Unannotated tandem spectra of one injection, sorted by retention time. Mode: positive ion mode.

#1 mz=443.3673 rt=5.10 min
DOMINANT (>33%): 382.992 / 366.339 / 339.004 / 195.034
INTERMEDIATE (8-33%): 322.990 / 130.935

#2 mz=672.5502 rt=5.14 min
DOMINANT (>33%): 672.554
INTERMEDIATE (8-33%): 655.448 / 573.431 / 555.413 / 521.381 / 443.368 / 432.309
MINOR (<8%): 637.508 / 559.062 / 555.436 / 547.016 / 503.369 / 414.296 / 387.299 / 386.295 / 385.294 / 366.339 / 353.259 / 317.227 / 307.247 / 240.239 / 195.035

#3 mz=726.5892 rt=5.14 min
DOMINANT (>33%): 708.569 / 546.519 / 262.254 / 184.074
INTERMEDIATE (8-33%): 597.485 / 528.507
MINOR (<8%): 724.154 / 564.527 / 543.419 / 528.533 / 388.260 / 339.292 / 280.263 / 264.266 / 250.257

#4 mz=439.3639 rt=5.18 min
DOMINANT (>33%): 59.065
INTERMEDIATE (8-33%): 379.166 / 366.376 / 256.969 / 245.093 / 240.155 / 239.145 / 83.086
MINOR (<8%): 422.278 / 340.280 / 239.162 / 195.030

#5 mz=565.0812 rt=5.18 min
DOMINANT (>33%): 371.053
INTERMEDIATE (8-33%): 565.083 / 329.008 / 195.036
MINOR (<8%): 353.047 / 310.995 / 268.950 / 116.967

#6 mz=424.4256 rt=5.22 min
DOMINANT (>33%): 424.423 / 59.063
INTERMEDIATE (8-33%): 407.344 / 239.145
MINOR (<8%): 279.169 / 261.150 / 195.036 / 167.041 / 149.022 / 133.090

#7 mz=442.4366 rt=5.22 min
DOMINANT (>33%): 442.435 / 59.063
MINOR (<8%): 425.318

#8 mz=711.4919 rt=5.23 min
DOMINANT (>33%): 711.494
MINOR (<8%): 709.685 / 570.469 / 184.072 / 59.063

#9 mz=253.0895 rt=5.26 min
DOMINANT (>33%): 195.036 / 116.968 / 59.063
INTERMEDIATE (8-33%): 253.090
MINOR (<8%): 134.979

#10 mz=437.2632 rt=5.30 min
DOMINANT (>33%): 437.267 / 420.431 / 420.307 / 256.962 / 100.112 / 59.064
INTERMEDIATE (8-33%): 354.916 / 256.981 / 195.049 / 195.035 / 150.031 / 149.026
MINOR (<8%): 420.444 / 420.422 / 376.964

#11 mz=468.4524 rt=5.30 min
DOMINANT (>33%): 468.453 / 59.063
INTERMEDIATE (8-33%): 381.315
MINOR (<8%): 451.352 / 380.389

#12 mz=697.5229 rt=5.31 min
DOMINANT (>33%): 697.519
INTERMEDIATE (8-33%): 638.450 / 514.456
MINOR (<8%): 146.980

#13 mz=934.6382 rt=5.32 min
DOMINANT (>33%): 934.634 / 749.424
INTERMEDIATE (8-33%): 805.485 / 731.413 / 693.361 / 675.351 / 637.298 / 581.236 / 527.299 / 471.237 / 415.174
MINOR (<8%): 917.613 / 899.604 / 861.546 / 843.538 / 787.476 / 639.422 / 619.289 / 583.361 / 563.226

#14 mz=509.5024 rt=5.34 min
DOMINANT (>33%): 509.505 / 410.396 / 100.113
INTERMEDIATE (8-33%): 448.984 / 392.376 / 195.038
MINOR (<8%): 389.320 / 83.084 / 59.063

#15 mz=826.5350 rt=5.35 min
DOMINANT (>33%): 826.523 / 746.579 / 549.484 / 313.273 / 311.258
INTERMEDIATE (8-33%): 809.554 / 808.582 / 808.552 / 729.602 / 643.454 / 567.501 / 567.477 / 566.543 / 184.072
MINOR (<8%): 809.581 / 746.537 / 729.570 / 646.614 / 631.434 / 584.508 / 567.539 / 339.282

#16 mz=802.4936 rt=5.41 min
DOMINANT (>33%): 608.463
INTERMEDIATE (8-33%): 184.072
MINOR (<8%): 590.446

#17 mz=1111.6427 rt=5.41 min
DOMINANT (>33%): 1111.629 / 195.036
INTERMEDIATE (8-33%): 625.515 / 339.294
MINOR (<8%): 723.535 / 625.547 / 609.456 / 608.459 / 116.970

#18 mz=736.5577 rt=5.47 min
DOMINANT (>33%): 678.503
INTERMEDIATE (8-33%): 595.471 / 184.073

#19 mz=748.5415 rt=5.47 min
DOMINANT (>33%): 748.535 / 563.503
INTERMEDIATE (8-33%): 184.073
MINOR (<8%): 633.566 / 607.474 / 568.566 / 561.685 / 443.246

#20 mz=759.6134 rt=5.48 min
DOMINANT (>33%): 701.549 / 184.073
MINOR (<8%): 701.493 / 672.538 / 574.494

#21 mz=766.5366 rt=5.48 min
DOMINANT (>33%): 766.537 / 623.501
INTERMEDIATE (8-33%): 749.503 / 748.522 / 706.432 / 339.290 / 313.267
MINOR (<8%): 749.533 / 706.404 / 577.506 / 575.492 / 427.017 / 401.190 / 337.273 / 184.072

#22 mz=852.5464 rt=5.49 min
DOMINANT (>33%): 852.538 / 575.500
INTERMEDIATE (8-33%): 835.531 / 792.357 / 772.589 / 593.512 / 337.273 / 313.270 / 184.072
MINOR (<8%): 834.599 / 772.620 / 649.510 / 339.278 / 311.260 / 263.230 / 195.038

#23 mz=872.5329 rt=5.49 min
DOMINANT (>33%): 872.532 / 678.504
INTERMEDIATE (8-33%): 184.073
MINOR (<8%): 687.623

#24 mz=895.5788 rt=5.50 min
DOMINANT (>33%): 701.557
INTERMEDIATE (8-33%): 895.584 / 184.073
MINOR (<8%): 701.490 / 635.541 / 635.511 / 283.014

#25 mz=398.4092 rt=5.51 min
DOMINANT (>33%): 59.063
INTERMEDIATE (8-33%): 398.411 / 340.355
MINOR (<8%): 338.979 / 338.076 / 310.264 / 180.980 / 149.025 / 100.112 / 88.078 / 85.111

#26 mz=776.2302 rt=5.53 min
DOMINANT (>33%): 776.229 / 371.101 / 355.070
INTERMEDIATE (8-33%): 741.191 / 503.106 / 445.118 / 429.088 / 341.017 / 281.051
MINOR (<8%): 593.460 / 591.528 / 590.520 / 519.138 / 415.037 / 389.113 / 299.059 / 297.082 / 266.999 / 223.064 / 221.083 / 207.032 / 184.072

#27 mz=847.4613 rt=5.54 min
DOMINANT (>33%): 750.586
INTERMEDIATE (8-33%): 830.539 / 662.611 / 195.036
MINOR (<8%): 789.608 / 787.514 / 408.283 / 401.190

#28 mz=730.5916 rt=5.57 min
DOMINANT (>33%): 730.588
INTERMEDIATE (8-33%): 712.593 / 654.528 / 492.477 / 264.267 / 184.073
MINOR (<8%): 698.498 / 672.533 / 568.561 / 550.560 / 550.536 / 549.555 / 532.528 / 510.472 / 474.482 / 369.231 / 339.289 / 266.273 / 265.268 / 264.288 / 185.073 / 59.063

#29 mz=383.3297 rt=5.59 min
DOMINANT (>33%): 383.332 / 366.372
INTERMEDIATE (8-33%): 349.346 / 247.243
MINOR (<8%): 331.333 / 325.285 / 163.147 / 163.112 / 161.094 / 135.116 / 121.102 / 95.085 / 83.085 / 81.071 / 69.071

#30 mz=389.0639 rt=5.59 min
DOMINANT (>33%): 195.037
INTERMEDIATE (8-33%): 371.054 / 116.969
MINOR (<8%): 389.067 / 134.979

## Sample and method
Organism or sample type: Mus musculus
This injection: time: 36 weeks of age; material: sciatic nerve; method: QTOF positive mode; genotype: db/+ heterozygote; treatment: control diet; strain: BKS (C57BLKS/J)
Dataset: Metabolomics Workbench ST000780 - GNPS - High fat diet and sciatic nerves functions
